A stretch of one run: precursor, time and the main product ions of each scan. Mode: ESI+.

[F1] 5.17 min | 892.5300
{"data": [[159.0943, 40], [187.0874, 11], [282.1814, 48], [328.1657, 68], [329.1689, 14], [395.2642, 42], [413.2175, 100], [414.2218, 26], [480.3175, 21], [694.3956, 13]]}

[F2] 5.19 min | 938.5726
{"data": [[282.1816, 58], [289.1542, 26], [374.2074, 100], [375.2094, 24], [381.2499, 50], [466.3008, 42], [655.3814, 44], [656.3857, 16], [754.4510, 19], [839.5056, 22]]}

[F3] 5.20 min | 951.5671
{"data": [[282.1810, 25], [328.1650, 38], [367.2335, 58], [368.2364, 13], [413.2177, 100], [414.2209, 25], [452.2864, 20], [694.3937, 22], [779.4479, 28], [864.5006, 20]]}

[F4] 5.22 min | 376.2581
{"data": [[208.1456, 6], [209.1292, 24], [218.1294, 9], [275.1748, 11], [292.2008, 32], [293.1860, 19], [302.1853, 36], [303.1881, 5], [358.2481, 3], [376.2574, 100]]}

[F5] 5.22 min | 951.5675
{"data": [[282.1803, 37], [328.1643, 42], [367.2321, 62], [374.2061, 14], [413.2166, 100], [414.2195, 29], [452.2847, 20], [694.3924, 20], [779.4442, 23], [864.4983, 18]]}

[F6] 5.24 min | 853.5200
{"data": [[120.0847, 14], [197.1291, 15], [282.1810, 80], [289.1547, 38], [346.2114, 13], [374.2053, 100], [375.2093, 21], [395.2635, 39], [480.3157, 18], [655.3802, 25]]}

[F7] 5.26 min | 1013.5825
{"data": [[515.2744, 1], [601.3671, 1], [886.5219, 1], [1013.5833, 100]]}

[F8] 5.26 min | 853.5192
{"data": [[197.1309, 15], [282.1813, 83], [283.1842, 13], [289.1548, 41], [346.2124, 14], [374.2071, 100], [375.2106, 21], [395.2652, 45], [480.3177, 20], [655.3822, 27]]}

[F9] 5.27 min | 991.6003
{"data": [[282.1813, 24], [328.1651, 36], [395.2638, 39], [413.2172, 100], [414.2202, 25], [480.3164, 32], [694.3907, 32], [695.3937, 15], [807.4778, 14], [892.5303, 20]]}

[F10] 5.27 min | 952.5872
{"data": [[282.1811, 66], [289.1552, 25], [374.2065, 100], [375.2099, 21], [395.2646, 47], [480.3173, 45], [655.3818, 56], [656.3839, 21], [768.4669, 19], [853.5206, 24]]}

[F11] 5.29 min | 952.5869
{"data": [[282.1811, 63], [289.1544, 23], [374.2070, 100], [375.2104, 22], [395.2649, 41], [480.3174, 42], [655.3820, 57], [656.3854, 21], [768.4677, 18], [853.5214, 25]]}

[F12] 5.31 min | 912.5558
{"data": [[282.1808, 61], [289.1541, 27], [367.2325, 78], [368.2354, 17], [374.2060, 100], [375.2085, 21], [452.2854, 20], [655.3804, 41], [740.4347, 43], [825.4885, 24]]}

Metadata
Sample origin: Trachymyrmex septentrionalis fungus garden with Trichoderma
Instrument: impact
Sample: material: fungus garden; extract: dichloromethane-methanol 2:1
Project: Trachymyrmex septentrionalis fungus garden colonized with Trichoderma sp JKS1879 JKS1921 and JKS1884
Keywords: Fungus garden, Trichoderma
